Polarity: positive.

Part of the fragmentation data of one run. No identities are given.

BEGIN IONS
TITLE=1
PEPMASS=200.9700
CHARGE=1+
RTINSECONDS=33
82.014 7
86.993 8
100.024 22
102.022 9
105.003 13
110.008 14
128.019 100
129.020 24
130.016 45
134.999 16
146.030 16
148.027 7
153.009 8
162.993 16
172.978 6
174.976 10
177.979 10
186.984 55
188.986 8
190.988 66
197.991 19
200.972 16
END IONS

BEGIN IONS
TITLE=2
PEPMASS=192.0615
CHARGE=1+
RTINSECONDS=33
82.014 4
86.992 4
100.024 14
105.003 6
110.008 13
118.035 4
128.019 100
146.029 15
151.035 7
END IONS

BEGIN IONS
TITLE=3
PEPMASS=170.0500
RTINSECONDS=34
83.014 3
87.993 3
100.024 5
101.025 17
105.003 4
106.004 7
111.009 8
118.035 3
119.036 11
128.019 19
129.020 100
137.047 3
146.029 6
147.031 31
152.036 6
165.042 3
END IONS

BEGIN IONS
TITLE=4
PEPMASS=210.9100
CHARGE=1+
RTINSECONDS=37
80.948 39
82.945 100
90.976 4
146.030 3
147.032 5
152.070 6
164.920 3
175.122 2
179.080 8
193.097 5
193.132 8
END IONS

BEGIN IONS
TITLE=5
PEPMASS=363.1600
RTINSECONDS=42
80.948 75
82.945 39
96.922 2
164.920 23
198.861 2
226.890 4
244.856 3
244.900 3
246.852 3
294.877 11
305.156 21
363.161 100
END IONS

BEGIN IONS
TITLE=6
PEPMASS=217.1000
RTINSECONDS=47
80.948 100
90.976 24
END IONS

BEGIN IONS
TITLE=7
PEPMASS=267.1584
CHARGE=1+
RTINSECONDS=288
93.070 10
99.044 16
107.085 13
109.065 12
119.085 11
131.118 10
133.101 12
145.101 12
149.096 12
161.096 12
175.111 11
189.090 10
189.127 15
191.106 13
203.106 15
203.143 11
207.101 11
221.117 14
231.137 21
249.111 20
249.148 24
267.156 100
END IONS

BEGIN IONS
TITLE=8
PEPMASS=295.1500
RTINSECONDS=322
93.070 37
95.085 37
99.044 55
107.085 50
109.065 69
119.085 42
123.080 45
125.096 40
133.101 37
135.080 49
149.096 38
157.101 44
159.117 57
161.096 40
171.116 34
217.122 36
231.137 63
249.148 37
259.132 49
259.168 37
277.143 70
295.152 100
END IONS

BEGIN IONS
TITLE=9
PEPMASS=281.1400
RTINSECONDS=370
81.070 41
95.085 45
99.044 42
107.085 47
109.065 43
119.085 49
123.080 45
133.101 47
161.096 46
175.111 59
189.127 43
203.088 63
203.106 55
217.122 83
221.116 52
235.132 80
245.117 54
245.153 64
263.127 100
263.163 86
264.133 61
281.137 75
END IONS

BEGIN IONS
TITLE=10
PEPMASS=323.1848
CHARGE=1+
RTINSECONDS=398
81.070 22
93.070 23
95.085 31
107.085 26
109.065 23
109.101 25
111.080 20
119.085 22
121.101 23
123.080 23
133.101 21
145.101 21
149.096 19
159.116 20
231.137 20
259.132 28
259.168 23
287.127 31
287.163 37
305.137 30
305.174 49
323.182 100
END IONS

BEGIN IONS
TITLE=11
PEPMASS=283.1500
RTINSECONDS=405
81.070 49
95.085 57
107.085 81
109.101 46
119.085 47
121.101 44
123.080 48
125.096 48
133.101 45
145.101 52
159.117 63
163.111 50
177.127 41
181.086 63
187.111 45
205.122 66
219.138 75
223.132 72
247.133 70
247.169 44
265.049 72
265.143 100
END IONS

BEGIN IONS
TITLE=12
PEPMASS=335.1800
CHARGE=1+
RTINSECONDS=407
81.070 25
93.070 28
95.085 31
105.070 25
107.085 39
109.065 26
109.101 59
119.085 31
121.101 25
123.080 31
133.101 26
145.101 27
149.096 25
159.117 29
271.169 36
289.179 25
299.163 36
299.200 27
317.137 32
317.174 56
317.211 30
335.183 100
END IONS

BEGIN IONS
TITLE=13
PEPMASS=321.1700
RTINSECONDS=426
81.070 28
93.070 23
95.085 30
105.070 21
107.085 39
109.065 22
109.101 27
119.085 29
121.101 22
123.080 23
126.022 32
133.101 26
145.101 30
159.117 22
257.154 31
261.148 21
275.164 26
285.148 26
285.184 27
303.158 52
303.194 31
321.167 100
END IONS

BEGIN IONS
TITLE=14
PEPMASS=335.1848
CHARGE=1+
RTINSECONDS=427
81.070 30
93.070 26
95.085 35
105.070 27
107.085 35
109.064 25
109.101 30
119.085 40
121.101 37
133.101 29
145.101 30
149.096 27
159.116 27
161.096 27
171.116 25
271.169 35
289.179 29
299.163 26
299.200 25
317.174 58
317.211 38
335.182 100
END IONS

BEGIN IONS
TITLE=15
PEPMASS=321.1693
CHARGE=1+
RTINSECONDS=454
81.070 27
93.070 26
95.085 36
105.070 22
107.085 28
109.065 22
109.101 34
119.085 26
121.101 25
133.101 25
145.101 30
147.117 26
159.117 22
239.179 23
257.154 28
257.189 50
275.164 26
285.148 22
285.184 33
303.158 47
303.194 55
321.166 100
END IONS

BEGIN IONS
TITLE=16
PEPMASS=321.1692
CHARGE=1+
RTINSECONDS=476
81.070 38
93.070 34
95.085 48
105.070 32
107.085 53
109.101 40
119.085 40
121.101 35
133.101 35
145.101 43
147.117 28
149.023 52
151.111 33
159.117 30
171.117 34
229.158 60
257.153 45
275.164 35
285.184 41
303.158 57
303.195 57
321.167 100
END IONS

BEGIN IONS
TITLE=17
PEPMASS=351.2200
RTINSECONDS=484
81.070 59
93.070 49
95.085 70
105.070 48
107.085 65
109.065 47
109.101 71
119.085 57
121.101 57
123.080 43
133.101 50
135.080 43
145.101 61
147.117 50
149.096 41
159.116 59
161.096 44
173.132 46
269.189 45
287.199 69
315.194 89
333.205 100
END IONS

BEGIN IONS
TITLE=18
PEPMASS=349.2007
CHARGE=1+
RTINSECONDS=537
81.070 25
93.070 22
95.085 30
105.070 22
107.085 34
109.065 20
109.101 30
119.085 27
121.101 24
133.101 23
145.101 25
147.117 20
157.101 20
159.117 24
285.184 39
303.194 27
313.179 29
313.215 20
314.183 20
331.188 42
331.226 24
349.196 100
END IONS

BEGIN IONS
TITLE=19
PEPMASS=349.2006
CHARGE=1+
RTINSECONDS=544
81.070 35
93.070 34
95.085 44
105.070 32
107.085 43
109.101 37
119.085 36
121.101 30
131.085 28
133.101 33
145.101 30
147.116 25
157.101 27
159.116 31
285.184 41
299.163 39
303.194 27
314.184 40
331.187 42
331.226 28
332.194 39
349.196 100
END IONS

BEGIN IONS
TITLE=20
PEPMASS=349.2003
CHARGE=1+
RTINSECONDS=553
81.070 75
93.070 69
95.085 100
105.070 63
107.085 87
109.101 83
119.085 80
121.101 77
133.101 65
145.101 63
147.116 57
159.116 75
215.179 59
271.168 94
285.184 64
286.190 53
313.178 66
313.215 63
314.184 63
331.187 91
331.226 71
332.194 80
END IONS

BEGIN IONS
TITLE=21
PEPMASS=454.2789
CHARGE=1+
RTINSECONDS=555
81.070 81
93.070 59
95.085 100
105.070 65
107.085 90
109.101 88
119.085 88
121.101 84
125.096 72
127.111 74
133.101 78
145.101 63
147.116 75
157.101 61
159.116 74
171.116 59
199.147 66
253.194 49
281.189 69
299.199 99
401.272 56
419.237 75
END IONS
